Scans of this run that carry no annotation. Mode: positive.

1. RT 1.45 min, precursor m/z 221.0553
m/z          Abundance
=========================
93.0641      67
148.0394     70
165.0890     43
167.0214     46
173.9805     55
175.0533     79
179.1395     58
185.1078     77
185.1286     43
186.0766     87
188.9640     50
193.0347     103
196.9158     41
197.9808     55
203.0383     70
204.0366     48
221.0582     1000

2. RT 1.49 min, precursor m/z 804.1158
m/z          Abundance
=========================
183.0973     1000
184.1014     79
452.0490     46
622.0271     112
644.0018     115

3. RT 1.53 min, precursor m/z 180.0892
m/z          Abundance
=========================
125.0898     58
143.0774     44
143.1030     77
162.0768     64
171.0849     1000
172.0838     84
180.0903     812

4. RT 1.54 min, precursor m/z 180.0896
m/z          Abundance
=========================
125.0941     58
162.0795     118
171.0835     1000
180.0891     780

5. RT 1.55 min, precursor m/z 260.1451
m/z          Abundance
=========================
107.0844     40
125.0927     103
143.1039     259
171.0835     373
180.0896     1000
181.0931     47
231.0815     54
243.0307     71

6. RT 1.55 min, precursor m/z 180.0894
m/z          Abundance
=========================
125.0933     72
143.1055     60
162.0784     149
171.0837     1000
180.0898     866

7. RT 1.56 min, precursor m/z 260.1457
m/z          Abundance
=========================
125.0928     92
143.1042     177
162.0775     74
171.0843     616
172.0866     40
180.0895     1000
217.0706     45
243.0333     42

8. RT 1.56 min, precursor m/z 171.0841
m/z          Abundance
=========================
85.0620      61
99.0543      54
107.0793     70
111.0414     70
122.0453     80
125.1008     64
143.9958     115
146.9952     121
151.0705     92
158.0582     67
162.0793     207
164.0030     54
167.0531     96
171.0849     1000

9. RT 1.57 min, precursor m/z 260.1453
m/z          Abundance
=========================
125.0907     90
143.1040     345
163.0790     57
171.0844     585
173.0783     48
180.0894     1000
182.0875     42
199.0635     90
201.1091     41
207.9996     46
217.0812     56
243.0359     43

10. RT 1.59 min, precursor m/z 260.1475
m/z          Abundance
=========================
97.0964      41
107.0823     44
115.0731     42
125.0911     63
142.0674     41
143.1047     508
149.9558     47
159.0277     44
162.0848     94
170.9721     50
171.0841     714
171.1873     61
172.0931     46
173.0831     46
176.9831     68
177.1139     61
180.0890     1000
183.9770     44
188.9799     82
198.0327     49
199.0596     90
205.9883     41
217.0106     66
217.0765     93
231.0339     80
235.0828     57
243.0336     112
244.0609     42

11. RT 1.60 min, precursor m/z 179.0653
m/z          Abundance
=========================
111.0783     63
111.9641     87
118.0439     65
125.0916     118
126.0993     63
133.0211     48
136.9636     67
138.0479     101
143.1021     186
144.0569     55
151.0708     72
155.0529     87
162.0517     51
162.0770     125
166.0743     65
168.0533     63
170.0679     55
171.0838     1000
172.0930     72
173.0171     58
179.0671     410

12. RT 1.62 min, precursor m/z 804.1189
m/z          Abundance
=========================
183.0977     1000
184.0999     114
644.0074     195

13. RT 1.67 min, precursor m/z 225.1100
m/z          Abundance
=========================
105.0301     64
106.0363     72
139.9760     53
144.0435     111
156.9384     53
159.9238     92
161.9436     92
161.9671     44
163.0749     61
179.9476     64
183.9806     89
192.9098     67
201.9756     58
207.9860     58
216.0305     53
225.1075     1000

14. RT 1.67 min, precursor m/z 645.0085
m/z          Abundance
=========================
184.1100     264
227.0881     286
250.0604     253
264.0459     264
333.1923     187
337.1058     253
370.9374     209
396.0367     209
422.8466     176
433.8958     341
439.9219     176
449.0225     187
465.2133     297
468.5581     428
478.5854     286
484.9340     253
486.4733     176
489.8777     242
499.9247     242
526.5382     275
533.0347     187
546.7383     220
547.3904     264
551.5615     308
561.8978     286
588.7844     352
594.2697     330
603.4983     231
605.8434     187
622.4601     220
639.8068     220
645.0165     1000

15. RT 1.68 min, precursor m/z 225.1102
m/z          Abundance
=========================
105.0256     51
123.0779     67
125.0793     60
141.9547     105
158.0602     89
159.9394     51
165.0922     67
171.0849     114
177.0073     51
180.9925     76
184.9633     51
185.9836     76
196.0443     105
204.9676     95
223.0929     114
225.1091     1000

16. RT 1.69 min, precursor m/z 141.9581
m/z          Abundance
=========================
85.0615      381
89.0411      167
97.0968      389
99.0791      159
99.9451      175
106.9383     175
109.0371     159
111.9449     182
113.9587     349
115.9377     143
118.0419     175
118.9371     159
124.9495     135
125.0927     1000
125.9536     175
130.9660     373
131.9706     428
136.9509     214
139.0598     373
140.0157     190
141.9553     127

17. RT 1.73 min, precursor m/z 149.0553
m/z          Abundance
=========================
84.9575      112
105.0299     45
118.0383     61
132.0040     45
138.9866     59
149.0590     1000

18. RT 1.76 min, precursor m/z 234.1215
m/z          Abundance
=========================
83.0730      359
95.0547      359
116.9295     326
144.0397     478
186.9319     239
188.0751     283
190.1316     1000
191.1351     500
193.0484     261
212.9469     217
217.0741     196
227.9612     272

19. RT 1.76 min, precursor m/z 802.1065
m/z          Abundance
=========================
178.9881     53
179.0632     66
181.0822     1000
182.0910     149
183.0970     478
184.0975     48
342.1105     62
454.5445     48
519.2844     43
551.0852     41
611.8703     43
617.7569     46
622.0196     96
627.0869     46
644.0076     302
644.0520     105
645.0132     76
657.9792     41
711.9653     50
781.7896     53
782.6611     41

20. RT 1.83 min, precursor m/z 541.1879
m/z          Abundance
=========================
244.9327     40
257.0722     43
295.0773     48
299.9880     48
310.9988     59
337.0989     122
341.1307     43
383.0934     1000
384.1035     117
390.0287     59
394.1035     48
407.9732     42
424.1323     48

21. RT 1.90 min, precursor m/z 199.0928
m/z          Abundance
=========================
101.9378     55
109.0630     46
128.9481     62
131.9699     35
137.0913     70
146.9574     40
153.0856     137
154.9557     35
169.0453     35
174.9759     108
176.0735     68
178.0741     64
181.0521     35
181.0846     53
183.1008     53
183.1392     64
199.0948     1000

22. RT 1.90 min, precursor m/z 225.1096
m/z          Abundance
=========================
102.9195     82
113.9615     121
135.0792     109
137.0953     63
161.9388     76
163.9355     63
165.0492     60
178.9437     60
179.9667     48
181.0346     73
182.9454     60
182.9779     57
185.0758     79
192.0664     51
194.0724     94
203.0516     79
204.9649     54
205.0504     69
207.0983     51
208.1655     48
225.1081     1000

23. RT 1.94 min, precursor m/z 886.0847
m/z          Abundance
=========================
181.0598     76
183.0941     146
213.1036     67
219.0203     67
224.0768     61
265.0082     67
265.0669     1000
265.1391     155
266.0725     195
317.0536     73
338.9388     93
354.9886     67
393.0426     67
405.0007     67
419.0712     73
495.0651     79
526.1316     79
557.0679     67
575.0312     85
619.0176     76
622.0341     140
627.0717     79
638.1417     67
640.8678     82
644.0107     286
644.9782     108
645.0208     134
651.0006     73
651.7255     64
655.0346     67
659.7441     73
669.9890     67
685.4523     85
744.8412     64
747.8971     73
767.9574     64

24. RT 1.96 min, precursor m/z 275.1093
m/z          Abundance
=========================
99.0746      44
145.0648     72
165.9441     67
179.0289     52
187.0153     47
199.0525     52
213.9078     54
224.8907     41
229.9811     44
231.0627     75
231.9313     49
237.0609     96
241.1030     67
247.0822     52
250.8919     52
251.0858     47
257.0361     59
259.1151     101
275.1099     1000

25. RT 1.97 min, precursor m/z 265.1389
m/z          Abundance
=========================
99.0473      512
100.9433     419
113.9567     395
160.9831     442
161.0778     465
167.1100     697
169.0184     535
182.1192     419
183.1107     442
188.0594     535
190.0793     721
202.0889     372
204.0113     535
212.9658     465
226.0336     651
239.0001     558
239.0588     442
256.9455     1000

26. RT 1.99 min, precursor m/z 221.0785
m/z          Abundance
=========================
85.0616      84
97.0580      63
98.0652      92
143.0634     50
153.0746     60
160.0725     94
161.0820     100
167.1064     52
169.0040     47
175.0753     47
176.0638     45
177.0394     50
180.9707     47
186.0760     76
192.0878     94
208.0670     52
209.0531     50
213.8845     55
221.0787     1000

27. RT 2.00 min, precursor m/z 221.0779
m/z          Abundance
=========================
90.9730      69
125.0576     69
131.9816     51
134.9729     60
139.0733     54
144.0959     117
157.0982     78
163.0727     72
175.1053     75
179.0052     66
180.0230     48
182.0849     93
185.1129     123
189.0172     57
193.0098     60
195.9471     69
202.0875     75
202.8717     51
205.0101     60
206.9187     54
208.0638     114
210.9570     51
217.0769     48
221.0770     1000

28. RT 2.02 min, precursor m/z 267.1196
m/z          Abundance
=========================
127.0391     59
138.0360     96
191.0162     41
198.9479     41
202.9946     41
204.0467     45
208.0950     37
209.0096     37
220.0897     35
221.0557     59
225.0428     45
226.9978     45
227.0231     41
230.1490     35
232.1762     31
239.0608     122
241.0699     39
247.0367     57
251.1323     57
262.8907     31
265.1340     104
265.1764     37
267.1203     1000

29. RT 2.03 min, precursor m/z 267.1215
m/z          Abundance
=========================
95.0822      62
115.0741     69
139.0501     42
141.0919     42
149.0332     44
163.0111     35
177.0061     58
179.0978     53
181.0125     46
185.8913     53
187.0736     44
198.0164     53
199.0260     69
205.0938     62
206.0866     35
206.9900     40
209.0041     53
212.0821     38
215.0000     38
221.0359     40
230.0845     46
231.1425     64
237.0614     38
239.0590     53
250.1084     53
262.9676     44
267.1193     1000

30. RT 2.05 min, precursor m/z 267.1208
m/z          Abundance
=========================
120.0770     77
158.1189     64
181.0046     60
183.0476     114
191.1017     74
196.0662     81
197.0060     77
207.1391     67
210.9863     60
228.0258     67
229.0687     64
230.0142     87
234.9404     104
235.9377     74
243.9284     87
245.0398     54
267.1224     1000

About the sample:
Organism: Homo sapiens
Instrument: maXis
Sample: material: skin; clinical group: healthy
Data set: DrugMetabolism
